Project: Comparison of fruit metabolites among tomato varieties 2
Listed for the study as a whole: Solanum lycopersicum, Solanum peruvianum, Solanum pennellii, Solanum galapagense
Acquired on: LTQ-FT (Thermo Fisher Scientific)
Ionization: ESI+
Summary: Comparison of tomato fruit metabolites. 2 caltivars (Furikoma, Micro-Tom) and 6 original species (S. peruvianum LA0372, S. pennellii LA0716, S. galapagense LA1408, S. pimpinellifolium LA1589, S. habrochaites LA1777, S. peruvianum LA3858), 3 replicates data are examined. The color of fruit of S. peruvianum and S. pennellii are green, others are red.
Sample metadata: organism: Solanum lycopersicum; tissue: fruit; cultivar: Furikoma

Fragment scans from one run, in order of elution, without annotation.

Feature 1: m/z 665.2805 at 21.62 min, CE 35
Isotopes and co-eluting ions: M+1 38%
299.0422 4
315.1686 6
401.1671 5
464.2507 50
482.2332 2
490.1124 6
508.1318 16
561.0911 2
585.1727 13
603.2031 7
611.1573 4
621.2708 50
629.0880 14
647.2388 100

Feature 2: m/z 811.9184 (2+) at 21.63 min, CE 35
666.1387 6
666.8132 10
680.2983 32
681.0413 47
722.7222 4
723.5101 18
728.7493 6
736.6498 39
737.3730 100
738.0081 21
788.7988 23
789.4587 6
794.1711 15
802.7003 6
1066.4574 6
1067.4333 7
1164.5306 6
1165.5530 13
1166.5253 19
1167.5880 4
1222.5234 5
1223.4911 9

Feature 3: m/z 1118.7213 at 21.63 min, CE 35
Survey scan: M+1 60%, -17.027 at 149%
753.6826 100
956.4607 10
1074.7896 12
1100.5913 13

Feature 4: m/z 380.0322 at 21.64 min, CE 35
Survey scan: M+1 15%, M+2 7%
311.9644 100

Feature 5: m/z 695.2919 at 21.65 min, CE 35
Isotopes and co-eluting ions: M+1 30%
488.2823 5
505.8710 5
520.1232 10
538.2241 5
609.2126 3
627.1988 6
645.2618 33
663.1141 15
677.1198 100

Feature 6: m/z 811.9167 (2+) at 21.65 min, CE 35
666.1545 6
666.9807 15
680.0903 18
680.9446 45
722.7604 5
723.5676 10
728.5260 6
736.7703 42
737.4830 100
738.5255 5
788.8331 21
789.5563 5
794.1879 11
802.5963 6
1065.3735 4
1066.4633 6
1067.4207 5
1164.5157 4
1165.5745 10
1166.4912 14
1222.6174 5
1223.4968 7

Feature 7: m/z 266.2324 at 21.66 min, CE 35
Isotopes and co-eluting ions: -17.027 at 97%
119.1449 3
137.9855 3
166.0187 21
167.0895 17
175.1422 4
195.2014 6
201.9403 60
203.1372 6
223.1419 3
224.9706 3
238.0358 100
238.9957 4
248.0860 20
249.2044 4

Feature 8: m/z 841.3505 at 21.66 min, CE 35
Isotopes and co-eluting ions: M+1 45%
464.2229 6
490.1309 4
508.0600 3
522.1160 12
603.2896 3
611.2180 2
629.2833 4
643.2151 4
647.1417 38
652.2642 3
661.1251 3
679.1689 100
684.2277 2
773.1514 7
791.2540 5
809.2827 26

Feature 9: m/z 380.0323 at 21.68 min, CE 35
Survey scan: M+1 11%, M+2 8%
311.9134 100

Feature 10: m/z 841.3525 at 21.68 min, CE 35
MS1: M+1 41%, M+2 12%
464.2898 8
490.2209 4
508.0645 5
522.1170 13
611.2040 3
629.3058 5
643.1802 5
647.2017 39
679.1907 100
684.2552 3
773.1306 7
791.2030 4
809.2728 27

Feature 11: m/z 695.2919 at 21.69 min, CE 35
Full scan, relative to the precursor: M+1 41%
355.2302 2
462.1337 2
479.9809 2
488.1367 3
506.1255 6
520.1492 11
538.2573 3
597.3619 4
609.1828 2
627.1863 6
645.1950 38
659.2241 2
663.0893 11
677.1627 100

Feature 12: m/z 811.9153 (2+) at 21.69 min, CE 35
666.2391 9
666.9985 12
680.3069 23
680.9628 32
722.7343 4
723.5383 12
728.1163 5
737.1763 100
737.9101 21
788.6178 5
789.2195 16
794.1495 11
802.7401 3
996.5206 3
1066.4655 4
1067.4591 5
1164.5021 5
1165.4459 12
1166.4705 14
1167.5853 3
1222.5698 4
1223.5679 6

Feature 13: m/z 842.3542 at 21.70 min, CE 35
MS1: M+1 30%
465.2136 6
490.2625 4
491.2578 4
522.1396 6
523.1492 11
604.1424 2
612.2793 3
630.1403 4
643.1759 2
644.0878 7
647.2823 11
648.2750 40
653.3605 4
679.1694 17
680.1513 100
685.1641 3
695.7734 2
774.2697 6
792.3520 8
810.1180 36
819.8185 2

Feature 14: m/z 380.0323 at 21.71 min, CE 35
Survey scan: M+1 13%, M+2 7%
311.9413 100

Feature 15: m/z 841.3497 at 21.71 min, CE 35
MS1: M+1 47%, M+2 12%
464.2720 6
490.1563 6
508.0898 6
522.0535 12
619.2432 2
629.3191 5
643.1671 7
647.1158 44
652.2669 3
679.1775 100
684.1373 2
773.2448 6
791.1219 5
809.1402 25

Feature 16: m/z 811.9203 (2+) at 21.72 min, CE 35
665.9963 5
666.8245 11
679.9849 10
680.7367 44
681.4413 9
722.6759 5
723.5440 14
728.2459 6
736.7218 41
737.5053 100
788.9741 26
793.8547 5
794.4757 11
802.6259 5
1066.5293 4
1067.4747 5
1164.4709 6
1165.5161 10
1166.5381 17
1167.6150 5
1222.5612 4
1223.4901 7

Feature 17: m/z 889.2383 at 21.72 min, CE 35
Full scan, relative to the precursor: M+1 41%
270.2446 10
303.1771 100
345.1768 36
356.8182 14
423.1451 14
441.3044 23
449.1763 16
465.2557 25
489.3019 13
506.9947 12
538.9167 13
581.0666 29
641.4324 8
721.4224 11
727.0286 30
742.9736 72
764.8446 11
784.8881 8
813.7560 12
845.3251 24
853.5939 11
871.1512 23

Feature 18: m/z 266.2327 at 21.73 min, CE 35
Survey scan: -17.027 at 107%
119.1413 5
138.1193 2
165.9795 12
167.0351 5
174.0617 6
194.9616 3
196.9701 2
202.0150 64
219.9596 3
223.0564 3
238.0655 100
239.1033 4
248.2093 12
249.2867 14
258.0418 5

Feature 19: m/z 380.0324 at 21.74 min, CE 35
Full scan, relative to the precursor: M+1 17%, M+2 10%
311.9528 100

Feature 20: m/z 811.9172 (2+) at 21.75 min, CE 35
666.6228 16
680.1342 28
680.9131 47
722.7275 6
723.5085 15
728.4902 7
736.8000 47
737.5082 100
738.3853 7
788.8260 22
789.4998 10
794.0936 13
802.7613 7
996.4719 5
1066.3718 7
1067.3971 8
1164.4905 5
1165.5979 14
1166.5352 16
1167.6115 5
1222.5718 5
1223.5177 6

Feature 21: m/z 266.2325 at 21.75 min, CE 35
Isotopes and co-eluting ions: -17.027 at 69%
119.0331 2
166.1184 11
167.0013 7
174.0143 8
195.2120 3
202.1142 70
212.1354 2
220.9028 3
221.8764 4
222.9840 5
238.0349 100
238.9429 3
245.9524 2
248.2114 11
251.2062 6

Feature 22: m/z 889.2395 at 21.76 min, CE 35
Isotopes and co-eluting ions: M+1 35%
303.1253 93
352.1852 22
353.2620 11
424.9345 15
465.0908 42
473.2900 20
575.1895 14
581.2752 13
587.2960 25
597.2759 12
611.2006 13
614.1313 17
623.2032 17
652.9514 11
727.4215 14
742.9728 100
749.9664 20
767.0821 13
813.1259 17
845.4404 15
849.1393 24
871.4107 34

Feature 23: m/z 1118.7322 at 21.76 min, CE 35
718.3250 56
779.3144 96
792.3132 25
938.3966 17
1006.2444 32
1056.2458 25
1097.0017 100

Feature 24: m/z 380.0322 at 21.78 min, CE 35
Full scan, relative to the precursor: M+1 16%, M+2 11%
311.9188 100

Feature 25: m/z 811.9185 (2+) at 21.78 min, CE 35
666.1760 8
666.7932 8
680.1796 21
680.8215 47
681.4485 14
722.6840 8
723.5048 15
728.2488 6
729.0250 5
736.7473 45
737.3725 100
738.0104 20
788.9293 29
794.1038 16
1065.4133 4
1066.3944 6
1067.5129 7
1164.4756 6
1165.4448 14
1166.5101 19
1222.5577 5
1223.5354 7

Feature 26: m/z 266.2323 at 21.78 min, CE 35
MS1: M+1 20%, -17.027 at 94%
119.0941 3
138.1649 3
166.1236 14
167.1426 8
174.0911 12
195.0697 3
202.0586 66
220.2398 2
221.1877 2
222.8188 7
225.1999 5
237.9732 100
248.2512 6
249.1741 16

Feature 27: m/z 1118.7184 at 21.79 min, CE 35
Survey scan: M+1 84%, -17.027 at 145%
998.3950 100
1085.7618 50
1100.3920 70

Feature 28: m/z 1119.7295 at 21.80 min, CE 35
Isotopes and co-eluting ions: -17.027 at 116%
648.7007 48
875.4332 100
893.0717 87
939.5966 66

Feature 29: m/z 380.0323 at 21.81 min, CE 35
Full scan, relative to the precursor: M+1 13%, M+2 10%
311.9306 100

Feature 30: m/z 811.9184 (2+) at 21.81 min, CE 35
666.1691 6
666.9494 11
680.2003 16
680.9385 38
722.6706 3
723.3250 9
724.0244 3
728.1321 3
729.1190 5
737.1389 100
737.9742 20
788.9896 20
793.7194 7
794.4294 7
802.6481 4
1066.4106 4
1067.4620 5
1164.5380 5
1165.4641 8
1166.4598 12
1222.5598 4
1223.6864 6

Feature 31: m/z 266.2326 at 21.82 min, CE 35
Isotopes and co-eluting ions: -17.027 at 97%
119.1286 3
166.0950 8
167.1321 7
173.8793 7
175.0352 3
195.1672 4
201.9715 55
203.1216 6
223.0217 5
237.9576 100
239.0555 5
248.0121 7
249.0823 3

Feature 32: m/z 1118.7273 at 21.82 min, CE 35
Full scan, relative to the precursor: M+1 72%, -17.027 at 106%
620.3934 33
815.4757 49
1031.0403 69
1100.3361 100

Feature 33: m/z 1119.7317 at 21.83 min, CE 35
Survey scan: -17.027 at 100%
446.1483 87
485.3429 58
888.0912 100

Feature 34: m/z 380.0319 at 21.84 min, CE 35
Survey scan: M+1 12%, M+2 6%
312.0011 100

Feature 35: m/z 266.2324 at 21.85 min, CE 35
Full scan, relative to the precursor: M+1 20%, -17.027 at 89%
119.0870 3
166.1660 14
167.1606 8
174.1617 5
195.1417 4
201.9190 61
203.0524 5
223.1606 3
224.1335 3
225.0489 2
229.9753 4
238.0213 100
248.0272 6
249.0189 4
251.0581 4
257.7742 5

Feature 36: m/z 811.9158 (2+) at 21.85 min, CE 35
666.2388 9
666.9556 15
680.1694 27
680.9442 50
722.6976 5
723.5038 16
728.3824 6
736.8498 67
737.5553 100
738.4548 5
788.8609 25
789.5375 6
794.1385 14
802.6622 8
1066.5186 6
1067.4830 7
1164.5320 6
1165.5386 15
1166.5396 19
1167.4961 4
1222.5692 6
1223.5500 8

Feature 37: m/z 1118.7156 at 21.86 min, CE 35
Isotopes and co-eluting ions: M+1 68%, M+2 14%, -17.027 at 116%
430.2086 44
908.5392 100
920.4087 38
955.9117 67
996.2809 44
1074.4373 18

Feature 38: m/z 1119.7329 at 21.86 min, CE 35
690.4066 100
859.5402 64

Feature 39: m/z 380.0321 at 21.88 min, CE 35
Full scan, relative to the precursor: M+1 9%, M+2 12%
311.9951 100

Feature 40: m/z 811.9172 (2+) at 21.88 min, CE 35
665.9327 4
666.7650 16
680.7767 67
723.2198 16
728.5032 10
736.6022 38
737.3366 100
737.9449 26
788.7550 23
789.5912 7
794.2393 10
795.1439 4
802.6942 4
995.3841 4
1066.5410 6
1067.5437 6
1164.5251 5
1165.5603 11
1166.5342 15
1167.5121 5
1222.5167 5
1223.5474 7

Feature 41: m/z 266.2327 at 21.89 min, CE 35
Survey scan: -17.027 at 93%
166.1324 8
167.0759 12
174.0057 6
174.9172 2
195.0976 4
197.0380 2
202.0101 41
202.9941 6
220.1327 2
223.1421 4
238.0638 100
238.9874 3
248.2829 6
249.1017 4
251.0729 3

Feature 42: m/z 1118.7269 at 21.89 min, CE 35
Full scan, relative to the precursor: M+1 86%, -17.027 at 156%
796.2646 59
1091.8868 100

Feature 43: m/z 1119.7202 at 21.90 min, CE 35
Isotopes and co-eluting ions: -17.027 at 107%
963.9718 68
988.1653 100

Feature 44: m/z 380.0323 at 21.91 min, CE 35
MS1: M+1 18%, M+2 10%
311.9198 100

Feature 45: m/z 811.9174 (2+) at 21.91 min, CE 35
666.3076 8
667.0885 13
680.1655 25
680.9042 56
722.7144 7
723.5430 14
728.0792 7
736.8047 58
737.5215 100
738.5162 3
789.0200 31
794.1411 18
802.5759 6
995.3937 4
1065.5928 3
1066.4390 7
1067.4071 8
1164.4478 7
1165.5485 12
1166.5144 17
1222.6100 4
1223.6654 8

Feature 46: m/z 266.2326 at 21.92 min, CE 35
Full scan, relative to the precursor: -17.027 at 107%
166.0645 13
167.0790 4
174.0579 6
202.0491 46
221.1214 2
223.1152 2
237.9902 100
248.1322 5
249.1024 12

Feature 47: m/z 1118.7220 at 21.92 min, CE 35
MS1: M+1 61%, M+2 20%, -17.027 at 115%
618.2927 50
792.5022 80
993.3265 89
1043.7603 100
1064.5320 66

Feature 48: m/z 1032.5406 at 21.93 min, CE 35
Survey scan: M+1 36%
378.3781 3
414.3951 10
558.3684 4
576.3996 12
870.5837 4
900.3715 12
1014.4368 100

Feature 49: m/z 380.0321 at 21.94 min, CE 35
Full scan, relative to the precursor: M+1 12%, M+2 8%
311.9384 100

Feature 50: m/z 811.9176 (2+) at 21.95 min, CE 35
666.0562 6
666.9166 18
680.1700 28
680.9703 56
722.6983 7
723.5368 16
728.5865 8
736.7881 62
737.4205 100
738.1319 23
789.0148 31
793.7499 5
794.4091 12
802.5997 7
1066.4580 6
1067.4634 7
1164.4431 5
1165.4690 13
1166.5491 20
1167.6201 5
1222.5522 8
1223.5887 10

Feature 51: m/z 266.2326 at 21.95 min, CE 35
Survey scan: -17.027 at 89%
166.0029 8
167.1041 6
173.9588 6
202.0479 57
224.9787 2
237.9695 100
239.2111 4
248.2422 6
249.0789 4

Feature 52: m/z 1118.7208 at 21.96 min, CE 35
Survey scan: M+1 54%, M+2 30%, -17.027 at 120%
681.8796 70
778.4398 33
890.9685 26
956.4545 49
1005.4032 83
1115.7184 100

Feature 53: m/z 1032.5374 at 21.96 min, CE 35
378.2914 5
396.2440 8
414.4079 11
558.4103 5
576.4310 11
738.2651 2
870.5707 6
882.3815 5
900.3574 12
1014.4551 100
1015.5112 4

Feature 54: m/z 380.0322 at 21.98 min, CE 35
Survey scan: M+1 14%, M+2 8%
312.0294 100

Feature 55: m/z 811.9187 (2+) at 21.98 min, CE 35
308.2642 3
666.7337 11
680.2388 26
680.9616 44
723.1899 15
728.5757 7
736.6517 31
737.4493 100
788.9641 22
794.1080 11
802.7520 5
995.4448 3
996.3532 3
1065.4976 3
1066.4843 6
1067.4753 4
1164.6139 7
1165.5657 11
1166.5499 15
1167.5247 4
1222.5000 5
1223.4641 8

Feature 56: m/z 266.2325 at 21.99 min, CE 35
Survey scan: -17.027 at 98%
100.1101 2
137.9876 3
166.0081 5
167.1776 7
174.0504 5
201.9272 63
203.0314 4
220.2091 4
223.0236 11
225.0661 3
238.0171 100
248.2383 7
249.1401 9
257.0544 9

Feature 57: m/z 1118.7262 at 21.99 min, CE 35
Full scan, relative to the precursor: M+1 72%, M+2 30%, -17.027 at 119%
668.7640 19
920.2423 31
1042.6556 16
1060.9137 60
1065.1699 13
1081.2778 100
1100.4956 6
1101.4122 8

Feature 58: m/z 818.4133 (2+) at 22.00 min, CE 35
472.2661 9
571.2949 6
666.1801 17
680.0052 57
687.9996 8
722.5497 14
736.3067 46
736.9091 25
744.5217 14
777.9811 51
786.5670 100
800.6516 10
801.3552 10
808.4147 7
994.3845 8
1065.4172 24
1066.5186 9
1164.4377 43
1165.4915 18
1221.5049 15
1222.6323 8
1358.6637 9

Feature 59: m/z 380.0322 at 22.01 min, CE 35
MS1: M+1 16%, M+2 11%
311.9477 100

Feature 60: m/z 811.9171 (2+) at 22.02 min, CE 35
666.7177 17
680.2384 29
680.9526 44
722.7464 4
723.5233 15
728.0805 5
728.7826 5
736.7701 45
737.4634 100
738.3660 4
788.9993 29
793.7679 6
794.5084 9
996.4985 5
1066.4907 7
1067.4856 6
1164.4988 5
1165.4852 13
1166.4666 19
1167.6060 4
1222.6320 5
1223.6143 8
